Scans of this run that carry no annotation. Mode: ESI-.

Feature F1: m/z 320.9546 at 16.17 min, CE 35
[{205.0177, 4} | {246.9719, 3} | {260.9443, 100} | {275.9276, 5} | {276.9899, 3} | {303.0970, 8}]

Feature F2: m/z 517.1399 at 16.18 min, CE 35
[{174.9716, 29} | {191.1583, 14} | {303.1940, 54} | {325.2667, 15} | {343.1718, 100} | {344.7904, 11} | {380.9384, 35} | {383.0446, 75} | {400.6534, 9} | {401.2787, 43} | {475.1180, 51} | {489.8728, 41} | {494.8033, 28} | {499.1713, 94}]

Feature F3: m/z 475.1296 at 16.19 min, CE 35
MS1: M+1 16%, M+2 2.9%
[{133.0198, 100} | {160.8198, 2} | {268.9806, 3} | {329.0766, 2} | {340.9624, 6} | {347.0037, 27} | {359.1288, 17} | {361.2481, 8} | {370.9697, 44} | {373.1013, 8} | {376.8457, 10} | {385.3449, 25} | {403.0246, 6} | {413.0486, 13} | {429.0258, 5} | {431.2635, 3} | {432.2161, 4} | {439.0920, 8} | {457.0133, 51}]

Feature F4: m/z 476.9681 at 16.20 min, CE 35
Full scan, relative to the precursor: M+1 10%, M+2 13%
[{134.1719, 2} | {304.9793, 100} | {321.3121, 1} | {342.0898, 2} | {343.0126, 45} | {433.2411, 1}]

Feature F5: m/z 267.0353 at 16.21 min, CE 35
[{86.9927, 8} | {125.0625, 4} | {132.9085, 74} | {144.9744, 4} | {155.1447, 2} | {166.8827, 2} | {175.0779, 4} | {176.8929, 2} | {179.0129, 2} | {194.9361, 38} | {206.2284, 6} | {207.0234, 10} | {210.8234, 2} | {221.1021, 100} | {237.1534, 8} | {249.1737, 15}]

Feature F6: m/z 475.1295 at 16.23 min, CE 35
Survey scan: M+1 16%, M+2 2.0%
[{132.9881, 100} | {190.9330, 7} | {251.1389, 7} | {280.8873, 12} | {303.0334, 13} | {339.2156, 9} | {347.0106, 22} | {358.9764, 22} | {370.9243, 17} | {385.1017, 13} | {412.9060, 7} | {431.0035, 7} | {443.1403, 24} | {456.7865, 88}]

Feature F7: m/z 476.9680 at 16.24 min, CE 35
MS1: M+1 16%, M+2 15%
[{191.0471, 2} | {305.0481, 100} | {343.0882, 50}]

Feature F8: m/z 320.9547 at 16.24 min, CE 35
[{204.9951, 4} | {247.0399, 4} | {257.8231, 1} | {260.9304, 100} | {275.9941, 7} | {276.9951, 2} | {302.9757, 8}]

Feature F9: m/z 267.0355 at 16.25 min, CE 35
[{89.0822, 2} | {94.9615, 8} | {120.9705, 4} | {132.9361, 46} | {144.8986, 3} | {149.0375, 7} | {151.1139, 6} | {154.9408, 3} | {179.0448, 19} | {181.1660, 9} | {195.0118, 5} | {204.9007, 8} | {206.8962, 29} | {221.1341, 100} | {223.0950, 19} | {225.2578, 5} | {237.0195, 3} | {238.9537, 17} | {247.2788, 3} | {248.9769, 13}]

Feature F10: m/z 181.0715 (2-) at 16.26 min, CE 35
[{58.9508, 6} | {71.0185, 7} | {73.0070, 3} | {84.8851, 4} | {86.7962, 2} | {88.9630, 29} | {96.8622, 2} | {100.9870, 41} | {106.6727, 1} | {112.9656, 12} | {115.0138, 5} | {118.8538, 34} | {125.0588, 2} | {130.9517, 14} | {142.9591, 12} | {144.9572, 1} | {148.9289, 12} | {161.0317, 7} | {163.0446, 100}]

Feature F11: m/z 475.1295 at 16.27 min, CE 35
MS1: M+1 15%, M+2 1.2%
[{133.0770, 87} | {209.0244, 43} | {225.9134, 40} | {281.0399, 23} | {295.1915, 23} | {299.0449, 21} | {306.9743, 17} | {328.9913, 82} | {334.9323, 28} | {341.3852, 32} | {347.0873, 82} | {353.0757, 19} | {359.0393, 73} | {400.9155, 24} | {402.7198, 19} | {431.1334, 44} | {457.0448, 100}]

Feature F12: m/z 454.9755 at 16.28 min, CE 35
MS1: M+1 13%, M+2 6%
[{321.0818, 100} | {350.9599, 2} | {383.4452, 2} | {393.1865, 3} | {410.8623, 1} | {437.0352, 1}]

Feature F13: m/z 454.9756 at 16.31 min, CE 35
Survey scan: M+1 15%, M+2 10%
[{321.0378, 100} | {383.1844, 2}]

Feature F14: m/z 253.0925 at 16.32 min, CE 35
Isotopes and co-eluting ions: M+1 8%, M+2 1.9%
[{168.3426, 77} | {208.2243, 100} | {210.0749, 49}]

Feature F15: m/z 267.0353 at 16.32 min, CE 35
[{86.9796, 15} | {101.0569, 14} | {113.1194, 5} | {128.9363, 4} | {132.8826, 85} | {145.0622, 7} | {149.0899, 9} | {160.9098, 8} | {163.0554, 5} | {174.8719, 2} | {175.9704, 10} | {194.9787, 16} | {207.0797, 17} | {220.9978, 100} | {222.9381, 35} | {249.0304, 32} | {252.1293, 4}]

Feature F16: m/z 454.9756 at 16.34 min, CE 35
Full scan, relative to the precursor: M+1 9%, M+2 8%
[{321.0605, 100}]

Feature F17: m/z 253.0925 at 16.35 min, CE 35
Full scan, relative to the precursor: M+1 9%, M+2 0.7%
[{195.4933, 27} | {208.0818, 100} | {210.1936, 34} | {224.0987, 24}]

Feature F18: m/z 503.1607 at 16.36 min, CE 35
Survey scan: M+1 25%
[{161.0577, 6} | {172.9955, 3} | {179.0390, 2} | {249.9234, 2} | {259.1300, 3} | {275.0025, 15} | {289.3119, 3} | {323.3444, 4} | {326.9210, 100} | {329.2959, 10} | {331.2686, 4} | {342.7801, 8} | {368.0059, 12} | {369.0010, 55} | {387.1281, 3} | {397.1679, 9} | {405.1541, 14} | {438.8399, 4} | {443.2233, 1} | {459.3020, 14} | {485.2038, 2}]

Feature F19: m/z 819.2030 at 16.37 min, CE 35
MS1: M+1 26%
[{477.2499, 8} | {604.7794, 1} | {609.6660, 1} | {643.3566, 6} | {645.4792, 2} | {647.3852, 100} | {684.9693, 7} | {700.3552, 1}]

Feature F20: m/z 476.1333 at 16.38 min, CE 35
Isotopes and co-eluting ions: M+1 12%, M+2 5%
[{274.0556, 14} | {342.1299, 100} | {359.8395, 16} | {361.1903, 6} | {372.1304, 24} | {377.9973, 41} | {388.2476, 12} | {389.2831, 61} | {390.2783, 9} | {431.3719, 9} | {458.0710, 7}]

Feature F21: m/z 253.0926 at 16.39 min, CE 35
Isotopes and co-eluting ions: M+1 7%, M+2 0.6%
[{208.0817, 100} | {210.0009, 10} | {226.0313, 19} | {235.8582, 17}]

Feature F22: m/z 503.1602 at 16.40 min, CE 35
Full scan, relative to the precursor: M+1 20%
[{175.1836, 2} | {233.0807, 10} | {289.0589, 3} | {291.2434, 4} | {310.9720, 2} | {319.1137, 5} | {321.1866, 3} | {322.8793, 4} | {326.9887, 100} | {328.9552, 11} | {331.0622, 3} | {341.2639, 9} | {344.0845, 8} | {355.0207, 2} | {367.7377, 5} | {369.0249, 55} | {382.2849, 3} | {405.0838, 28} | {412.9015, 6} | {425.3333, 4} | {459.0962, 10} | {474.8236, 2} | {485.1021, 7}]

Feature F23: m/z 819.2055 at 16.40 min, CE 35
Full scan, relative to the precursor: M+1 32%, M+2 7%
[{476.9610, 2} | {627.0510, 5} | {645.0424, 2} | {646.7751, 22} | {647.4369, 100} | {684.9617, 7}]

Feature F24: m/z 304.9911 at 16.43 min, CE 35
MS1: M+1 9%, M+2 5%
[{115.0004, 6} | {132.9140, 100} | {244.9985, 2}]

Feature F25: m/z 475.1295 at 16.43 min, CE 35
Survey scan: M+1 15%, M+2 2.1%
[{133.1744, 6} | {134.0875, 36} | {259.0928, 37} | {278.6909, 35} | {298.2211, 38} | {317.1919, 21} | {329.3376, 75} | {341.0980, 62} | {341.9303, 100} | {359.1551, 33} | {360.2425, 14} | {370.2808, 7} | {371.7861, 85} | {378.0407, 96} | {400.8931, 12} | {432.1174, 33} | {447.4067, 15} | {457.8129, 26}]

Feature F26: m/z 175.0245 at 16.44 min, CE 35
[{58.9839, 1} | {70.9868, 7} | {72.9438, 2} | {84.9839, 4} | {86.9521, 2} | {101.0093, 3} | {112.9851, 8} | {114.9687, 100} | {126.9429, 2} | {130.9737, 4}]

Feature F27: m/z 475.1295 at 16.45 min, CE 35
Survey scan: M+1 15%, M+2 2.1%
[{304.9630, 100} | {342.9741, 45} | {430.8059, 1} | {459.1319, 1}]

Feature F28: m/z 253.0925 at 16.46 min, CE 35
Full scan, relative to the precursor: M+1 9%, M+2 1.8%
[{99.0230, 2} | {132.9464, 6} | {164.9819, 4} | {193.0968, 4} | {207.0957, 100} | {233.0528, 1} | {235.0858, 4}]

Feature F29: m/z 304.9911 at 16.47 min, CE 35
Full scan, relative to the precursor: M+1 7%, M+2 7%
[{114.9955, 8} | {132.9469, 100} | {245.0618, 3}]

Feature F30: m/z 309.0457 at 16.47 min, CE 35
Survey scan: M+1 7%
[{114.9446, 5} | {129.0625, 3} | {132.9151, 100} | {145.0652, 4} | {161.0199, 4} | {175.0366, 14} | {181.0878, 3} | {213.0296, 1} | {214.8725, 1} | {256.2002, 4} | {257.0625, 30} | {274.2162, 1} | {275.1335, 36} | {291.0560, 48}]

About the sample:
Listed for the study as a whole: Petroselinum crispum, blank sample
Instrument: LTQ-FT (Thermo Fisher Scientific)
This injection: cultivar: Paramount; organism: Petroselinum crispum; treatment: cultivation shelf grown, 15N labeled; tissue: shoot
Study: LC-MS analysis of parsley
Accession: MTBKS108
